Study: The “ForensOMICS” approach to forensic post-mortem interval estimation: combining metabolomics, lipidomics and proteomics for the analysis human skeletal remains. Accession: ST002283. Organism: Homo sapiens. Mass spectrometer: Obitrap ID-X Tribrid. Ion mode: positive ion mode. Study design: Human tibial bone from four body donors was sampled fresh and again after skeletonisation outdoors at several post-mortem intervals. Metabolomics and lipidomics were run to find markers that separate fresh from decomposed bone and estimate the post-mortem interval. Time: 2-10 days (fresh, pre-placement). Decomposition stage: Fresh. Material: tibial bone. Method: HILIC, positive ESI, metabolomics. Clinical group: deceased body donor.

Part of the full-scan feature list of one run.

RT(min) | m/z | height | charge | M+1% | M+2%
2.77 | 355.259 | 7.3e4 | - | - | -
2.77 | 598.084 | 6.2e4 | - | - | -
2.78 | 166.086 | 4.1e5 | - | - | -
2.78 | 199.107 | 2.8e5 | - | - | -
2.78 | 120.080 | 2.2e5 | - | - | -
2.78 | 209.092 | 1.5e5 | - | - | -
2.78 | 727.024 | 1.4e5 | - | - | -
2.78 | 273.253 | 1.1e5 | - | - | -
2.78 | 227.150 | 8.6e4 | - | - | -
2.78 | 520.239 | 8.0e4 | - | - | -
2.78 | 636.444 | 6.9e4 | - | - | -
2.78 | 231.133 | 6.2e4 | - | - | -
2.78 | 331.160 | 6.2e4 | - | - | -
2.78 | 822.573 | 6.0e4 | - | - | -
2.78 | 524.451 | 5.9e4 | - | - | -
2.78 | 320.159 | 5.8e4 | - | - | -
2.78 | 253.116 | 5.8e4 | - | - | -
2.78 | 272.123 | 5.7e4 | - | - | -
2.79 | 427.389 | 2.8e5 | 1 | 30 | -
2.79 | 185.128 | 2.5e5 | - | - | -
2.79 | 449.623 | 1.6e5 | 3 | 66 | -
2.79 | 303.202 | 1.3e5 | - | - | -
2.79 | 252.159 | 7.9e4 | - | - | -
2.79 | 416.214 | 6.7e4 | - | - | -
2.79 | 166.122 | 5.8e4 | - | - | -
2.80 | 309.155 | 1.3e5 | - | - | -
2.80 | 167.106 | 1.3e5 | - | - | -
2.80 | 357.176 | 1.2e5 | - | - | -
2.80 | 173.092 | 1.2e5 | - | - | -
2.80 | 279.131 | 1.0e5 | - | - | -
2.80 | 413.239 | 9.5e4 | - | - | -
2.80 | 290.207 | 8.9e4 | - | - | -
2.80 | 174.148 | 8.5e4 | - | - | -
2.80 | 259.107 | 7.8e4 | - | - | -
2.80 | 171.112 | 7.4e4 | - | - | -
2.80 | 216.134 | 6.4e4 | - | - | -
2.80 | 379.159 | 6.3e4 | - | - | -
2.80 | 209.128 | 6.2e4 | - | - | -
2.80 | 537.534 | 6.1e4 | - | - | -
2.80 | 158.081 | 5.7e4 | - | - | -
2.81 | 197.092 | 1.2e5 | - | - | -
2.81 | 458.623 | 6.9e4 | - | - | -
2.81 | 149.096 | 5.9e4 | - | - | -
2.81 | 427.254 | 5.6e4 | - | - | -
2.81 | 302.170 | 5.5e4 | - | - | -
2.82 | 473.299 | 1.6e5 | - | - | -
2.82 | 226.011 | 1.3e5 | - | - | -
2.83 | 164.093 | 7.3e4 | - | - | -
2.83 | 169.097 | 6.8e4 | - | - | -
2.83 | 207.087 | 6.2e4 | - | - | -
2.84 | 278.174 | 2.7e5 | - | - | -
2.84 | 535.901 | 2.5e5 | - | - | -
2.84 | 464.967 | 2.0e5 | - | - | -
2.84 | 488.307 | 1.9e5 | - | - | -
2.84 | 580.428 | 1.8e5 | - | - | -
2.84 | 624.454 | 1.8e5 | - | - | -
2.84 | 622.103 | 1.7e5 | - | - | -
2.84 | 554.058 | 1.7e5 | - | - | -
2.84 | 341.243 | 1.5e5 | - | - | -
2.84 | 116.070 | 1.2e5 | - | - | -
2.84 | 242.149 | 1.2e5 | - | - | -
2.84 | 210.123 | 1.2e5 | - | - | -
2.84 | 486.291 | 1.2e5 | - | - | -
2.84 | 441.234 | 1.2e5 | - | - | -
2.84 | 553.299 | 1.2e5 | 2 | 54 | -
2.84 | 368.316 | 1.2e5 | - | - | -
2.84 | 656.529 | 1.1e5 | - | - | -
2.84 | 469.359 | 1.1e5 | - | - | -
2.84 | 680.478 | 1.1e5 | - | - | -
2.84 | 616.958 | 1.0e5 | - | - | -
2.84 | 211.191 | 1.0e5 | - | - | -
2.84 | 651.453 | 1.0e5 | - | - | -
2.84 | 568.477 | 9.8e4 | - | - | -
2.84 | 575.312 | 9.7e4 | - | - | -
2.84 | 229.118 | 9.5e4 | - | - | -
2.84 | 622.440 | 9.4e4 | - | - | -
2.84 | 524.707 | 9.3e4 | - | - | -
2.84 | 194.153 | 9.1e4 | - | - | -
2.84 | 793.062 | 8.9e4 | - | - | -
2.84 | 733.935 | 8.9e4 | - | - | -
2.84 | 251.185 | 8.8e4 | - | - | -
2.84 | 458.958 | 8.6e4 | - | - | -
2.84 | 298.185 | 8.5e4 | - | - | -
2.84 | 534.387 | 8.3e4 | - | - | -
2.84 | 502.984 | 8.3e4 | - | - | -
2.84 | 506.392 | 8.0e4 | - | - | -
2.84 | 474.289 | 7.8e4 | - | - | -
2.84 | 277.115 | 7.6e4 | - | - | -
2.84 | 452.394 | 7.6e4 | - | - | -
2.84 | 402.234 | 6.4e4 | - | - | -
2.84 | 379.248 | 6.4e4 | - | - | -
2.84 | 327.191 | 6.3e4 | - | - | -
2.84 | 465.302 | 6.3e4 | - | - | -
2.84 | 539.717 | 5.6e4 | - | - | -
2.84 | 240.133 | 5.6e4 | - | - | -
2.85 | 507.244 | 1.3e5 | - | - | -
2.85 | 122.036 | 6.9e4 | - | - | -
2.86 | 487.974 | 9.7e4 | - | - | -
2.86 | 282.143 | 9.4e4 | - | - | -
2.86 | 258.144 | 7.9e4 | - | - | -
